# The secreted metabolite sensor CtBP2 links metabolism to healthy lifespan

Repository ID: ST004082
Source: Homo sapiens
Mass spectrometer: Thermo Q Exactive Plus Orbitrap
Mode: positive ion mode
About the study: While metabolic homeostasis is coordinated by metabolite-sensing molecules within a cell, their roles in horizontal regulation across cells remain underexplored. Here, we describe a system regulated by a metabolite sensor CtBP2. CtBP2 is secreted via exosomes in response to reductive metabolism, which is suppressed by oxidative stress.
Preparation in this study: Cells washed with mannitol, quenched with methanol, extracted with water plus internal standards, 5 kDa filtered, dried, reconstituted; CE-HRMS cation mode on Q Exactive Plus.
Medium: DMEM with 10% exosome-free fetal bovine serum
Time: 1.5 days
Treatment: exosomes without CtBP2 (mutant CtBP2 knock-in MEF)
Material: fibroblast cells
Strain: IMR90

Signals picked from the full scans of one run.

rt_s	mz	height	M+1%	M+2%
447	169.086	1.2e4	-	-
448	137.029	2.6e4	12	11
448	255.097	3.4e4	15	-
448	186.112	1.4e4	-	-
449	229.191	8.0e4	13	-
449	190.082	7.5e4	6	-
449	203.139	2.7e4	-	-
449	229.154	2.6e4	16	-
450	337.171	2.4e4	13	-
450	101.060	1.3e4	-	-
450	354.152	1.7e4	22	-
451	332.692	3.1e4	39	-
451	351.200	2.1e4	30	-
452	364.663	1.3e4	51	-
452	157.086	1.2e4	-	-
452	244.202	9.2e4	12	-
453	69.113	4.6e4	-	-
453	141.091	1.4e4	-	-
453	667.086	1.2e4	-	-
453	104.071	6.6e4	-	-
453	522.220	5.6e4	72	-
453	644.010	1.4e4	15	-
454	180.979	1.4e4	-	-
454	301.248	1.3e4	-	-
454	219.134	2.6e4	12	-
455	244.611	6.6e4	-	-
455	378.168	3.0e4	30	-
455	487.178	1.7e4	-	-
456	115.578	7.1e4	-	-
456	85.028	3.2e4	13	-
456	112.050	1.9e4	-	-
456	92.576	1.3e4	-	-
456	230.211	1.2e4	-	-
456	381.200	6.7e4	36	-
456	127.039	3.6e4	12	-
456	139.083	2.7e4	-	-
456	233.113	1.2e4	-	-
457	85.028	8.1e4	5	-
457	97.028	2.0e4	-	-
457	127.039	5.3e4	8	-
457	163.060	2.4e4	-	-
457	163.084	2.0e4	12	-
457	99.044	1.5e4	-	-
457	264.623	1.4e4	33	-
458	203.102	6.6e4	7	11
458	377.688	2.3e4	40	-
458	254.161	1.5e4	-	-
458	229.123	1.2e4	18	-
459	205.143	2.1e4	14	-
459	207.079	1.2e4	-	-
459	222.170	1.2e4	-	-
459	244.154	2.7e4	17	-
460	378.660	4.2e4	33	-
460	230.113	1.8e4	-	-
460	191.102	1.0e5	-	-
460	385.668	5.5e4	36	-
461	241.154	5.5e4	-	-
461	204.196	1.4e4	-	-
461	69.113	4.4e4	-	-
461	234.170	1.7e4	18	-
462	191.102	1.4e5	7	-
462	193.082	1.3e5	6	-
462	204.098	9.8e4	8	2
462	167.013	3.1e4	-	-
462	205.073	2.4e4	13	-
463	218.211	6.0e4	12	-
463	224.128	2.9e4	12	-
463	141.091	1.5e4	-	-
463	228.232	3.0e4	16	-
463	504.585	2.6e4	101	-
463	217.154	2.6e4	11	-
463	222.097	1.5e4	-	-
464	267.145	1.3e5	12	-
464	248.149	9.9e4	10	-
464	391.283	2.3e4	-	-
464	113.060	1.4e4	-	-
464	169.086	1.2e4	-	-
465	191.066	1.4e5	-	-
465	258.206	2.7e4	-	-
465	318.129	3.4e4	13	-
465	258.108	1.6e4	-	-
465	509.916	1.2e4	74	-
466	215.139	4.2e4	10	-
466	168.979	6.2e4	-	-
466	181.987	4.2e4	-	-
466	170.979	1.9e4	-	-
466	122.974	1.4e4	-	-
466	184.995	1.4e4	-	-
466	182.995	1.4e4	-	-
466	162.969	1.4e4	-	-
466	191.972	1.4e4	-	-
466	196.974	1.3e4	-	-
466	205.987	1.2e4	-	-
467	134.045	5.6e4	-	-
467	381.124	5.0e4	14	-
467	173.055	1.6e4	-	-
467	812.086	1.5e4	24	-
467	192.063	1.3e4	-	-
467	240.608	1.4e4	-	-
468	217.118	6.0e4	8	8
468	218.113	5.4e4	9	-
468	395.140	2.7e4	-	-
468	262.128	1.3e4	-	-
468	409.156	3.2e4	-	-
468	826.102	2.6e4	21	-
468	148.060	1.4e4	-	-
469	282.119	7.2e4	12	-
469	220.093	3.7e4	18	-
469	230.113	3.5e4	11	-
469	427.149	3.0e4	-	-
469	233.149	1.5e4	-	-
469	141.091	1.3e4	-	-
469	262.164	7.1e4	-	-
469	187.071	6.4e4	7	-
469	88.021	5.3e4	-	-
470	445.141	9.4e4	14	8
470	134.027	5.4e4	-	-
470	224.071	4.6e4	-	-
470	224.074	4.4e4	-	-
470	260.185	4.8e4	-	-
470	207.097	4.0e4	-	-
470	246.108	3.4e4	-	-
471	61.028	6.9e4	-	-
471	225.090	2.0e4	-	-
471	178.089	1.7e4	-	-
471	118.333	1.5e4	-	-
471	115.244	7.6e4	-	-
471	121.035	7.4e4	-	-
471	332.206	2.1e4	-	-
471	303.227	1.8e4	-	-
471	117.840	1.8e4	-	-
471	73.078	1.5e4	-	-
471	320.217	1.4e4	-	-
471	245.056	1.2e4	-	-
472	132.958	7.8e4	-	-
472	205.118	7.6e4	-	-
472	115.243	6.6e4	-	-
472	164.984	6.2e4	-	-
472	73.065	5.7e4	-	-
472	306.190	3.0e4	-	-
472	257.147	2.3e4	-	-
472	140.068	2.3e4	-	-
472	156.042	2.3e4	-	-
472	308.144	3.2e4	-	-
472	322.222	3.0e4	-	-
472	739.106	2.8e4	-	-
472	624.033	2.5e4	-	-
472	318.190	1.9e4	-	-
472	276.180	1.9e4	-	-
472	288.180	1.5e4	-	-
472	508.362	1.5e4	-	-
472	178.963	1.4e4	-	-
473	292.175	2.4e4	-	-
473	252.180	1.9e4	-	-
473	269.222	1.8e4	-	-
473	304.175	1.3e4	-	-
473	274.164	1.2e4	-	-
473	262.164	1.2e5	21	-
473	218.113	1.0e5	-	-
473	223.128	6.6e4	-	-
473	226.575	4.6e4	-	-
473	270.144	4.6e4	16	-
473	446.710	1.2e4	-	-
474	296.108	3.0e4	-	-
474	220.011	2.2e4	-	-
474	232.129	1.6e4	-	-
474	104.963	1.4e4	-	-
474	202.180	7.8e4	13	-
474	90.055	3.8e4	-	-
474	370.053	2.9e4	-	-
474	194.117	2.4e4	-	-
474	205.974	2.3e4	-	-
474	310.185	1.5e4	-	-
474	411.234	1.2e4	-	-
474	265.011	1.2e4	-	-
474	119.019	1.2e4	-	-
475	103.628	3.9e4	-	-
475	108.557	3.8e4	-	-
475	69.113	2.0e4	-	-
475	667.086	1.7e4	-	-
475	294.154	2.0e4	-	-
475	306.154	1.9e4	-	-
475	280.138	1.7e4	-	-
475	142.068	1.5e4	-	-
476	209.092	8.2e4	11	-
477	229.154	5.2e4	17	-
477	314.091	4.6e4	14	-
477	168.979	2.4e4	-	-
478	86.096	8.6e4	-	-
478	234.108	6.6e4	9	8
478	659.984	2.7e4	-	-
478	167.013	2.5e4	-	-
478	278.612	2.2e4	-	-
478	237.123	2.5e4	14	-
479	247.103	2.1e4	-	-
479	69.070	2.1e4	-	-
479	205.081	1.0e5	6	-
479	230.247	3.4e4	-	-
480	135.595	9.8e4	-	-
480	86.098	5.8e4	-	-
480	244.128	3.7e4	-	-
480	115.075	2.1e4	-	-
480	86.094	2.0e4	-	-
480	86.106	1.6e4	-	-
480	83.085	1.3e4	-	-
480	246.242	1.2e5	16	-
480	128.741	1.0e5	-	-
480	285.177	5.7e4	22	-
480	272.185	4.4e4	-	-
480	301.152	3.8e4	-	-
480	217.154	3.3e4	-	-
480	257.089	3.1e4	-	-
480	132.394	2.6e4	-	-
480	131.810	2.6e4	-	-
480	75.031	1.6e4	-	-
480	448.209	1.4e4	-	-
480	362.216	1.3e4	-	-
480	249.180	1.3e4	-	-
481	69.070	8.1e4	-	-
481	753.121	5.7e4	26	-
481	350.227	4.6e4	-	-
481	87.093	2.9e4	-	-
481	154.084	2.9e4	-	-
481	264.193	2.8e4	-	-
481	152.969	2.1e4	-	-
481	332.206	1.9e4	-	-
481	163.976	2.6e4	-	-
481	622.047	1.8e4	-	-
481	522.377	1.2e4	-	-
482	242.561	3.9e4	-	-
482	136.953	1.8e4	-	-
482	274.201	1.5e4	-	-
482	119.019	1.4e4	-	-
482	273.029	1.3e4	-	-
482	232.129	3.0e4	-	-
482	234.027	2.0e4	-	-
482	162.968	1.6e4	-	-
482	118.942	1.3e4	-	-
482	111.011	1.2e4	-	-
482	667.086	1.2e4	-	-
482	178.963	1.2e4	-	-
483	73.065	4.9e4	-	-
483	87.080	4.3e4	-	-
483	221.113	4.1e4	-	-
483	181.987	3.0e4	-	-
483	239.069	1.5e4	-	-
483	277.213	1.2e4	-	-
483	234.108	5.3e4	8	-
483	300.216	3.0e4	15	-
483	168.979	2.7e4	-	-
483	659.984	2.6e4	-	-
484	260.124	3.7e4	-	-
484	286.139	6.6e4	11	-
484	262.118	2.0e4	-	-
485	246.144	4.1e4	-	-
485	231.097	6.9e4	17	-
485	128.741	5.6e4	-	-
485	228.097	4.3e4	-	-
485	239.102	2.2e4	-	-
485	522.378	1.8e4	-	-
486	170.057	7.5e4	-	-
486	61.028	5.7e4	-	-
486	154.084	3.9e4	-	-
486	320.206	3.0e4	-	-
486	132.395	2.7e4	-	-
486	131.810	2.6e4	-	-
486	250.103	2.6e4	-	-
486	248.087	2.5e4	-	-
486	87.093	2.4e4	-	-
486	448.210	2.4e4	-	-
486	234.027	2.3e4	-	-
486	69.070	2.3e4	-	-
486	301.152	2.2e4	-	-
486	264.193	2.0e4	-	-
486	149.002	1.8e4	-	-
486	104.963	1.8e4	-	-
486	262.164	1.6e4	-	-
486	534.326	1.4e4	-	-
486	135.595	9.8e4	-	-
486	128.742	9.7e4	-	-
486	285.178	7.1e4	-	-
486	336.237	4.5e4	14	-
486	247.140	4.4e4	-	-
486	75.031	3.5e4	-	-
486	306.190	2.6e4	-	-
486	73.028	1.9e4	-	-
486	102.128	1.8e4	-	-
487	753.121	3.1e4	-	-
487	318.190	1.4e4	-	-
487	332.206	2.6e4	-	-
487	290.196	2.4e4	-	-
487	346.221	1.9e4	-	-
487	266.196	1.6e4	-	-
487	118.942	1.6e4	-	-
487	103.075	1.4e4	-	-
487	443.206	1.2e4	-	-
488	242.562	2.9e4	23	-
488	301.085	2.3e4	-	-
488	251.106	1.5e4	-	-
488	142.068	1.5e4	-	-
488	292.175	1.4e4	-	-
488	263.146	8.5e4	9	-
488	667.086	1.8e4	-	-
489	217.082	3.6e4	10	-
489	248.124	3.6e4	-	-
489	249.155	3.1e4	-	-
489	290.232	2.7e4	20	-
489	469.177	2.6e4	17	-
489	224.128	2.1e4	-	-
489	276.118	1.5e4	-	-
490	120.065	8.6e4	15	-
490	659.984	5.0e4	8	-
490	261.119	3.8e4	12	-
490	181.987	3.0e4	-	-
490	168.979	2.9e4	-	-
490	137.029	2.5e4	-	-
490	245.149	1.8e4	13	-
490	219.134	1.7e4	-	-
490	77.023	1.5e4	-	-
491	181.073	2.0e4	25	-
491	253.118	6.5e4	15	-
491	88.112	3.3e4	8	-
491	69.113	2.5e4	-	-
491	419.275	2.3e4	23	-
491	133.073	1.6e4	-	-
491	361.138	1.4e4	20	-
491	115.075	1.3e4	-	-
491	101.060	1.2e4	-	-
492	249.126	4.3e4	10	-
492	249.569	3.2e4	18	-
492	274.176	1.9e4	14	-
492	239.069	1.4e4	-	-
492	444.742	1.2e4	52	-
493	141.091	1.3e4	-	-
493	246.145	1.4e5	12	-
493	111.011	1.4e4	-	-
494	307.149	3.1e4	15	-
494	113.060	1.3e4	-	-
495	248.124	6.9e4	-	-
495	248.087	4.0e4	12	-
495	69.113	3.6e4	-	-
495	205.143	1.8e4	-	-
495	215.128	1.7e4	15	-
495	454.494	1.3e4	65	-
495	141.091	1.3e4	-	-
495	134.081	3.8e4	-	-
495	167.013	3.1e4	-	-
495	168.979	2.9e4	-	-
495	261.108	2.1e4	15	-
495	262.577	1.2e4	-	-
495	157.086	1.2e4	-	-
496	102.055	8.9e4	-	-
496	87.080	3.6e4	-	-
496	450.263	2.7e4	45	-
496	300.191	1.8e4	16	-
496	325.136	1.8e4	25	-
496	258.144	1.7e4	-	-
496	313.186	1.2e4	-	-
496	302.134	5.5e4	16	-
496	138.055	4.3e4	-	-
496	84.044	1.2e4	-	-
497	233.113	1.3e5	-	-
497	245.185	1.2e5	13	-
497	249.108	1.1e5	11	-
497	262.103	1.0e5	9	-
497	265.154	3.7e4	-	-
497	257.567	2.6e4	-	-
497	100.112	1.7e4	-	-
497	142.047	1.6e4	-	-
497	247.128	9.1e4	11	-
497	267.133	6.2e4	-	-
497	117.151	5.3e4	-	-
497	280.128	1.6e4	-	-
497	290.159	1.3e4	-	-
497	254.159	1.2e4	-	-
498	275.134	5.8e4	-	-
498	235.092	4.8e4	-	-
498	263.585	1.9e4	-	-
498	96.936	1.7e4	-	-
498	116.034	1.3e5	-	-
498	84.044	9.7e4	-	-
498	133.057	9.3e4	-	-
498	240.120	3.3e4	-	-
498	133.064	3.1e4	-	-
498	120.319	2.8e4	-	-
498	119.813	2.7e4	-	-
498	278.159	2.5e4	-	-
498	425.096	1.9e4	-	-
498	522.290	1.6e4	-	-
498	219.990	1.2e4	-	-
499	117.152	1.0e5	-	-
499	123.089	9.9e4	-	-
499	134.057	9.5e4	-	-
499	133.063	4.6e4	-	-
499	324.201	2.6e4	20	-
499	133.042	1.7e4	-	-
499	74.023	5.8e4	-	-
499	308.169	3.4e4	-	-
499	320.169	3.0e4	-	-
499	120.319	2.6e4	-	-
